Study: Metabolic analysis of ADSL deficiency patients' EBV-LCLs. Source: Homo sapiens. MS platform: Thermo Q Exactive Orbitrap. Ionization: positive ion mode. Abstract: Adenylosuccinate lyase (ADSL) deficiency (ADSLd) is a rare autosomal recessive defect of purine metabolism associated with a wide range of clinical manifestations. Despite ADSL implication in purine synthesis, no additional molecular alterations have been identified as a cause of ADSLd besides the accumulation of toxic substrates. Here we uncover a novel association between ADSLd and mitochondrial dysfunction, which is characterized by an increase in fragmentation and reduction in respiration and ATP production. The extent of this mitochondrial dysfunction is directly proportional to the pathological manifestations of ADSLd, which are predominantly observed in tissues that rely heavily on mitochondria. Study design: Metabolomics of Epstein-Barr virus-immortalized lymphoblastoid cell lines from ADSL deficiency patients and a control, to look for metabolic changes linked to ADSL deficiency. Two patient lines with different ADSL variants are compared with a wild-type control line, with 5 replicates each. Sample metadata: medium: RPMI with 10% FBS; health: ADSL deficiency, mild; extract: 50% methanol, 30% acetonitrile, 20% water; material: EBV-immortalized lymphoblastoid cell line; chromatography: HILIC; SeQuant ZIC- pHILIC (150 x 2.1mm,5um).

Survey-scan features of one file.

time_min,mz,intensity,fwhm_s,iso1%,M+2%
1.55,123.081,8.2e5,14,-,-
1.55,336.202,7.8e5,9,-,-
1.55,311.233,6.0e5,6,-,-
1.55,434.339,5.5e5,12,-,-
1.55,325.249,5.3e5,9,-,-
1.55,211.133,5.0e5,13,-,-
1.55,516.301,5.0e5,6,-,-
1.55,153.091,4.7e5,15,-,-
1.55,304.175,4.7e5,14,-,-
1.55,466.329,4.4e5,12,-,-
1.55,227.164,4.2e5,9,-,-
1.55,262.165,4.0e5,11,-,-
1.55,227.128,3.8e5,9,-,-
1.55,115.075,3.6e5,11,-,-
1.55,474.291,3.4e5,10,-,-
1.55,398.326,3.4e5,6,-,-
1.55,111.081,3.3e5,15,-,-
1.55,123.117,3.2e5,11,-,-
1.55,192.102,3.0e5,8,-,-
1.55,229.144,2.9e5,11,-,-
1.55,141.091,2.8e5,14,-,-
1.55,171.102,2.7e5,15,-,-
1.55,139.112,2.6e5,14,-,-
1.55,239.128,2.6e5,12,-,-
1.55,209.117,2.5e5,9,-,-
1.55,302.160,2.5e5,11,-,-
1.55,179.107,2.4e5,15,-,-
1.55,95.086,2.2e5,13,-,-
1.55,195.102,2.0e5,5,-,-
1.55,109.065,1.9e5,17,-,-
1.55,249.135,1.8e5,8,-,-
1.55,214.180,1.8e5,9,-,-
1.57,290.160,9.8e5,8,-,-
1.57,278.160,7.3e5,6,-,-
1.57,371.327,6.4e5,9,-,-
1.57,186.149,6.0e5,8,-,-
1.57,246.116,5.9e5,6,-,-
1.57,372.311,4.2e5,6,-,-
1.57,324.202,4.1e5,8,-,-
1.57,169.086,4.0e5,15,-,-
1.57,292.175,3.2e5,13,-,-
1.57,230.248,3.1e5,6,-,-
1.57,494.324,2.8e5,8,-,-
1.57,276.144,2.8e5,6,-,-
1.57,137.096,2.3e5,15,-,-
1.57,248.150,2.0e5,13,-,-
1.59,179.128,1.0e6,5,-,-
1.59,183.102,8.4e5,11,-,-
1.59,193.144,8.2e5,9,-,-
1.59,155.107,6.4e5,8,-,-
1.59,180.102,6.0e5,11,-,-
1.59,109.101,6.0e5,18,-,-
1.59,212.165,5.9e5,6,-,-
1.59,167.107,5.9e5,15,-,-
1.59,230.175,5.5e5,5,-,-
1.59,171.149,5.2e5,327,-,-
1.59,197.117,3.6e5,11,-,-
1.59,272.258,2.7e5,5,-,-
1.59,225.112,2.1e5,6,-,-
1.59,107.086,2.0e5,17,-,-
1.61,122.096,5.9e5,13,-,-
1.61,347.254,3.9e5,5,-,-
1.61,256.166,3.1e5,10,-,-
1.61,165.091,2.8e5,14,-,-
1.61,210.170,2.3e5,9,-,-
1.63,283.175,8.1e5,5,-,-
1.63,184.133,5.6e5,8,-,-
1.63,216.159,4.7e5,5,-,-
1.63,261.121,4.3e5,9,-,-
1.63,258.170,4.1e5,14,-,-
1.63,218.139,3.5e5,6,-,-
1.63,156.138,2.9e5,9,-,-
1.63,164.074,2.8e5,6,-,-
1.63,205.109,2.3e5,5,-,-
1.63,342.201,1.9e5,11,-,-
1.63,318.155,1.8e5,10,-,-
1.65,256.175,1.0e6,5,-,-
1.65,152.071,9.4e5,5,-,-
1.65,231.124,8.9e5,9,-,-
1.65,217.107,8.3e5,38,-,-
1.65,228.123,6.3e5,8,-,-
1.65,225.135,4.3e5,10,-,-
1.65,234.134,4.2e5,60,-,-
1.65,144.066,3.5e5,5,-,-
1.65,200.128,3.3e5,8,-,-
1.65,196.097,3.3e5,10,-,-
1.65,216.123,2.9e5,16,-,-
1.65,158.118,2.9e5,6,-,-
1.65,194.081,2.6e5,6,-,-
1.65,214.107,2.0e5,5,-,-
1.65,232.118,1.9e5,6,-,-
1.65,225.123,1.7e5,8,-,-
1.65,226.108,1.4e5,23,-,-
1.67,328.160,6.4e5,5,-,-
1.67,213.113,6.0e5,14,-,-
1.67,158.081,3.2e5,13,-,-
1.67,174.113,3.1e5,9,-,-
1.67,156.102,3.1e5,9,-,-
1.67,246.134,2.9e5,19,-,-
1.67,212.127,2.9e5,10,-,-
1.67,156.081,2.6e5,10,-,-
1.67,198.112,2.3e5,6,-,-
1.67,167.082,2.1e5,10,-,-
1.67,184.097,2.1e5,13,-,-
1.67,204.087,1.9e5,24,-,-
1.67,198.124,1.8e5,6,-,-
1.69,139.018,9.5e5,6,-,-
1.69,244.118,2.6e5,16,-,-
1.69,187.108,2.0e5,10,-,-
1.69,173.092,1.7e5,21,-,-
1.71,271.075,1.1e6,9,-,-
1.71,212.085,4.5e5,25,-,-
1.71,214.099,3.6e5,23,-,-
1.71,725.558,2.2e5,25,-,-
1.71,830.567,2.2e5,21,-,-
1.71,791.539,1.8e5,13,-,-
1.71,494.348,1.6e5,19,-,-
1.71,217.118,1.5e5,6,-,-
1.74,315.158,4.3e5,20,-,-
1.74,128.071,3.3e5,23,-,-
1.74,213.094,2.6e5,24,-,-
1.74,97.991,2.6e5,25,-,-
1.74,235.913,2.0e5,20,-,-
1.74,464.286,1.8e5,19,-,-
1.76,242.100,6.4e5,11,-,-
1.76,105.074,3.6e5,33,-,-
1.76,215.094,2.2e5,20,-,-
1.76,384.208,1.5e5,11,-,-
1.76,754.569,1.0e5,11,-,-
1.78,193.095,3.0e5,19,-,-
1.78,386.378,1.8e5,15,-,-
1.78,856.582,1.3e5,6,-,-
1.78,382.201,1.1e5,9,-,-
1.80,212.091,1.0e6,26,-,-
1.80,189.123,8.4e5,30,-,-
1.80,332.999,1.8e5,51,-,-
1.80,158.097,1.4e5,14,-,-
1.82,186.124,1.8e5,28,-,-
1.82,423.183,1.6e5,10,-,-
1.84,180.045,3.5e5,28,-,-
1.84,116.071,3.0e5,29,-,-
1.84,146.081,2.6e5,19,-,-
1.84,198.087,1.9e5,8,-,-
1.84,156.066,1.3e5,5,-,-
1.84,169.122,1.1e5,14,-,-
1.84,215.103,9.3e4,8,-,-
1.86,216.067,7.5e5,43,-,-
1.86,250.051,6.0e5,44,-,-
1.86,186.076,3.1e5,20,-,-
1.86,275.104,2.9e5,26,-,-
1.86,164.067,2.4e5,24,-,-
1.86,123.040,2.1e5,16,-,-
1.86,127.050,1.9e5,29,-,-
1.86,280.163,1.6e5,24,-,-
1.86,146.165,1.3e5,15,-,-
1.86,414.270,9.1e4,11,-,-
1.88,122.081,3.5e5,46,-,-
1.88,367.336,3.3e5,21,-,-
1.88,152.047,2.2e5,31,-,-
1.88,181.122,2.0e5,26,-,-
1.88,146.096,1.5e5,31,-,-
1.88,120.102,1.3e5,8,-,-
1.88,195.138,1.3e5,25,-,-
1.88,200.165,1.3e5,26,-,-
1.88,206.103,1.2e5,13,-,-
1.88,420.244,1.2e5,19,-,-
1.90,445.165,2.7e5,19,-,-
1.90,145.097,2.5e5,31,-,-
1.90,174.076,1.1e5,10,-,-
1.93,320.243,1.4e5,39,-,-
1.93,113.060,1.2e5,18,-,-
1.93,149.117,1.0e5,9,-,-
1.93,283.283,1.0e5,18,-,-
1.93,209.117,9.8e4,21,-,-
1.93,765.525,9.0e4,6,-,-
1.95,292.176,1.5e5,19,-,-
1.95,225.149,1.2e5,31,-,-
1.95,151.112,9.2e4,20,-,-
1.97,315.174,3.2e5,47,-,-
1.97,344.035,2.6e5,64,-,-
1.97,346.032,2.3e5,55,-,-
1.97,400.342,1.7e5,16,-,-
1.97,185.117,1.4e5,26,-,-
1.97,254.158,1.3e5,31,-,-
1.97,171.102,1.2e5,34,-,-
1.97,115.075,1.2e5,40,-,-
1.97,193.122,1.1e5,10,-,-
1.97,199.133,1.1e5,26,-,-
1.97,251.164,9.7e4,34,-,-
1.99,212.106,2.0e5,12,-,-
1.99,227.128,1.5e5,26,-,-
1.99,246.116,1.2e5,25,-,-
1.99,125.096,1.2e5,12,-,-
1.99,179.107,1.2e5,29,-,-
1.99,247.167,1.2e5,12,-,-
1.99,212.165,1.1e5,16,-,-
1.99,111.044,1.1e5,59,-,-
1.99,137.096,1.1e5,19,-,-
1.99,213.149,9.5e4,11,-,-
2.01,192.102,1.3e5,36,-,-
2.01,324.202,8.5e4,19,-,-
2.03,316.177,1.7e5,30,-,-
2.03,197.117,1.4e5,30,-,-
2.03,250.988,1.3e5,31,-,-
2.03,272.258,1.0e5,26,-,-
2.03,258.170,9.7e4,15,-,-
2.05,109.065,1.1e5,30,-,-
2.05,302.160,9.9e4,6,-,-
2.05,213.123,9.5e4,39,-,-
2.07,219.113,4.2e5,26,-,-
2.07,202.086,1.6e5,31,-,-
2.07,165.091,1.2e5,32,-,-
2.07,301.293,1.0e5,17,-,-
2.07,187.097,8.7e4,22,-,-
2.07,223.169,8.5e4,11,-,-
2.07,266.160,7.9e4,11,-,-
2.09,148.112,1.8e5,31,-,-
2.11,275.137,1.2e5,29,-,-
2.11,188.958,9.8e4,30,-,-
2.13,253.155,7.7e5,35,-,-
2.13,256.175,2.6e5,25,-,-
2.13,298.274,2.0e5,26,-,-
2.13,74.060,1.3e5,24,-,-
2.13,182.139,9.5e4,12,-,-
2.13,228.269,8.1e4,10,-,-
2.13,117.066,7.9e4,27,-,-
2.15,283.175,1.5e5,52,-,-
2.15,222.170,1.3e5,30,-,-
2.15,224.128,1.0e5,16,-,-
2.15,201.112,9.1e4,14,-,-
2.17,227.147,1.4e5,24,-,-
2.17,198.149,1.3e5,22,-,-
2.17,229.142,1.1e5,14,-,-
2.17,101.107,1.1e5,35,-,-
2.20,300.290,5.1e5,25,-,-
2.20,72.044,2.0e5,30,-,-
2.20,192.160,1.3e5,16,-,-
2.20,212.149,9.4e4,16,-,-
2.22,195.123,9.8e5,25,-,-
2.22,105.954,1.1e5,41,-,-
2.22,84.044,9.7e4,25,-,-
2.22,163.123,9.2e4,15,-,-
2.22,120.081,9.1e4,11,-,-
2.22,139.112,8.5e4,10,-,-
2.22,164.071,8.5e4,14,-,-
2.24,257.099,1.9e5,9,-,-
2.24,107.070,1.1e5,45,-,-
2.24,221.170,1.0e5,22,-,-
2.24,256.059,9.9e4,21,-,-
2.26,140.071,1.4e5,11,-,-
2.26,264.144,8.7e4,9,-,-
2.26,90.055,8.0e4,22,-,-
2.28,225.135,2.9e5,9,-,-
2.28,208.133,2.8e5,27,-,-
2.28,177.063,2.4e5,20,-,-
2.28,131.118,2.3e5,31,-,-
2.28,133.086,1.2e5,24,-,-
2.28,210.111,1.2e5,7,-,-
2.28,156.085,9.6e4,14,-,-
2.28,127.075,9.2e4,34,-,-
2.30,130.086,9.4e5,16,8,-
2.30,138.091,8.6e5,21,13,-
2.30,168.123,6.2e5,11,-,-
2.30,170.118,4.7e5,10,18,-
2.30,110.060,4.6e5,19,-,-
2.30,152.071,4.3e5,10,-,-
2.30,168.946,3.9e5,25,-,-
2.30,234.918,3.8e5,25,-,-
2.30,192.069,3.5e5,5,-,-
2.30,152.107,3.1e5,17,-,-
2.30,173.078,3.0e5,11,-,-
2.30,247.167,2.7e5,7,-,-
2.30,160.076,1.6e5,19,-,-
2.30,206.139,1.4e5,12,-,-
2.30,186.124,1.2e5,6,-,-
2.30,296.918,1.2e5,19,-,-
2.30,132.066,1.1e5,39,-,-
2.32,246.170,8.9e5,15,14,-
2.32,271.075,4.8e5,14,-,-
2.32,134.081,3.1e5,11,-,-
2.32,108.081,2.7e5,56,-,-
2.32,124.076,2.6e5,12,-,-
2.32,162.128,2.5e5,24,-,-
2.32,242.100,2.2e5,14,-,-
2.32,133.076,2.1e5,27,-,-
2.32,274.910,1.8e5,19,-,-
2.32,271.115,1.4e5,17,-,-
2.32,212.087,1.3e5,11,-,-
2.32,318.900,1.2e5,26,-,-
2.32,89.060,1.2e5,17,-,-
2.32,219.098,1.2e5,19,-,-
2.32,181.026,1.1e5,15,-,-
2.32,169.097,9.5e4,10,-,-
2.32,198.053,9.1e4,9,-,-
2.32,149.117,8.2e4,17,-,-
2.32,143.118,7.9e4,27,-,-
2.34,296.052,1.0e5,20,-,-
2.34,220.182,9.5e4,16,-,-
2.42,358.050,9.3e4,24,-,-
2.45,189.110,1.1e5,6,-,-
2.47,251.185,5.2e5,307,13,-
2.47,276.196,1.8e5,145,-,-
2.47,336.311,1.2e5,51,-,-
2.47,611.184,8.2e4,97,-,-
2.49,405.200,5.8e5,83,27,-
2.49,215.125,4.2e5,11,-,-
2.49,332.186,3.5e5,156,-,-
2.49,125.107,3.1e5,28,-,-
2.49,273.167,3.1e5,14,-,-
2.49,408.368,3.0e5,43,-,-
2.49,120.102,2.5e5,19,-,-
2.49,335.158,2.0e5,21,-,-
2.49,229.141,1.8e5,10,-,-
2.49,780.634,1.5e5,39,-,-
2.49,512.416,1.4e5,41,-,-
2.49,434.313,1.3e5,24,-,-
2.49,224.186,1.3e5,11,-,-
2.49,401.248,1.2e5,25,-,-
2.49,235.154,1.2e5,29,-,-
2.49,223.169,1.1e5,15,-,-
2.49,520.509,1.1e5,9,-,-
2.49,190.957,1.0e5,13,-,-
2.49,360.047,9.7e4,14,-,-
2.49,237.196,9.5e4,13,-,-
2.49,194.129,8.3e4,14,-,-
2.51,249.135,4.2e5,119,-,-
2.51,208.108,3.0e5,26,-,-
2.51,350.326,2.9e5,35,20,-
2.51,414.260,1.4e5,8,-,-
2.51,190.111,1.2e5,6,-,-
2.51,264.159,1.1e5,32,-,-
2.51,288.253,1.1e5,26,-,-
2.51,570.457,9.4e4,13,-,-
2.51,266.173,9.4e4,7,-,-
2.51,675.543,8.0e4,10,-,-
2.53,233.915,1.0e6,14,-,-
2.53,235.913,1.0e6,12,-,-
2.53,167.101,8.3e5,102,-,-
2.53,394.353,4.8e5,56,23,-
2.53,244.191,4.4e5,9,-,-
2.53,145.986,2.9e5,243,-,-
2.53,151.033,2.7e5,11,-,-
2.53,205.108,2.7e5,23,-,-
2.53,383.218,2.5e5,16,-,-
2.53,364.342,2.1e5,36,-,-
2.53,496.421,1.9e5,77,33,-
2.53,330.203,1.6e5,7,-,-
2.53,439.383,1.2e5,39,-,-
2.53,242.158,1.0e5,30,-,-
2.55,100.076,7.5e5,113,-,-
2.55,256.165,5.3e5,9,-,-
2.55,313.176,5.3e5,16,-,-
2.55,524.371,5.2e5,5,-,-
2.55,270.181,4.0e5,10,-,-
2.55,123.092,4.0e5,10,-,-
2.55,226.180,3.4e5,7,-,-
2.55,240.171,3.3e5,9,-,-
2.55,438.298,3.2e5,5,-,-
2.55,354.285,3.0e5,20,-,-
2.55,272.150,2.9e5,24,-,-
2.55,466.329,2.9e5,5,-,-
2.55,193.134,2.8e5,18,-,-
2.55,271.166,2.6e5,73,-,-
2.55,237.911,2.4e5,15,-,-
2.55,337.177,2.4e5,7,-,-
2.55,295.166,2.3e5,16,-,-
2.55,208.119,2.2e5,9,-,-
2.55,296.150,2.0e5,11,-,-
2.55,262.144,1.9e5,11,-,-
2.55,191.093,1.9e5,94,-,-
2.55,212.165,1.8e5,6,-,-
2.55,338.161,1.7e5,11,-,-
2.55,182.118,1.7e5,10,-,-
2.55,251.139,1.6e5,10,-,-
2.55,240.123,1.4e5,6,-,-
2.55,251.176,1.4e5,26,-,-
2.55,286.201,1.4e5,40,-,-
2.55,147.055,1.3e5,12,-,-
2.55,273.134,1.3e5,20,-,-
2.55,191.128,1.2e5,18,-,-
2.55,117.091,1.2e5,23,-,-
2.55,196.133,1.1e5,10,-,-
2.55,314.161,1.0e5,21,-,-
2.55,312.193,9.5e4,14,-,-
2.55,254.175,8.4e4,12,-,-
2.57,496.340,1.0e6,5,27,-
2.57,102.091,9.5e5,11,-,-
2.57,314.181,7.7e5,5,-,-
2.57,166.117,7.3e5,8,-,-
2.57,214.253,6.6e5,5,-,-
2.57,343.296,6.4e5,5,-,-
2.57,142.123,6.4e5,6,-,-
2.57,306.181,6.3e5,5,-,-
2.57,228.123,6.2e5,6,-,-
2.57,127.087,6.2e5,6,-,-
2.57,358.207,5.1e5,4,-,-
2.57,232.118,5.1e5,6,-,-
2.57,253.128,5.0e5,4,-,-
2.57,96.044,4.4e5,5,-,-
2.57,482.324,4.2e5,5,-,-
